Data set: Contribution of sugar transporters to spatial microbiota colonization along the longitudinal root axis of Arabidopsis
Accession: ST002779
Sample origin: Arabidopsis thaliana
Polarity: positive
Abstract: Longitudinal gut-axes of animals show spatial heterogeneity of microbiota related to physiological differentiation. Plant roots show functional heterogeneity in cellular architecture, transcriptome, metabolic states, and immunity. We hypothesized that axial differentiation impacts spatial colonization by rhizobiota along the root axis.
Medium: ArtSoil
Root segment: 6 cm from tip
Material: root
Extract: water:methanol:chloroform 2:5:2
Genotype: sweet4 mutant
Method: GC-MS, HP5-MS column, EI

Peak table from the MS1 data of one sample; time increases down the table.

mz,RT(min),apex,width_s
99.0,21.21,3.5e3,3
268.2,21.21,6.0e3,3
185.1,21.22,8.8e3,2
395.4,21.22,3.1e3,2
324.2,21.22,3.9e3,1
414.3,21.22,2.9e3,2
232.0,21.29,2.5e3,6
332.1,21.34,2.6e3,2
239.1,21.40,1.3e4,2
179.0,21.40,4.7e3,2
137.0,21.40,2.7e3,2
233.1,21.40,2.2e3,2
319.1,21.40,2.4e3,2
159.0,21.41,1.9e3,2
327.0,21.47,8.2e3,2
205.0,21.47,4.9e3,3
279.0,21.47,4.3e3,2
145.0,21.47,2.8e3,2
206.0,21.47,2.6e3,3
280.0,21.47,2.1e3,2
431.1,21.47,1.7e4,2
369.1,21.47,1.2e4,2
283.0,21.47,1.1e4,2
267.0,21.47,1.0e4,2
505.1,21.47,8.1e3,2
415.0,21.47,7.7e3,2
401.0,21.47,7.0e3,2
265.0,21.47,5.5e3,2
325.0,21.47,4.7e3,2
339.0,21.47,3.5e3,2
268.0,21.47,3.3e3,2
489.1,21.47,3.0e3,2
577.2,21.47,2.4e3,1
475.0,21.47,2.3e3,1
359.0,21.47,2.1e3,2
325.9,21.47,1.8e3,2
401.9,21.47,3.4e3,2
399.0,21.47,3.2e3,2
417.0,21.47,2.7e3,2
403.0,21.47,2.6e3,2
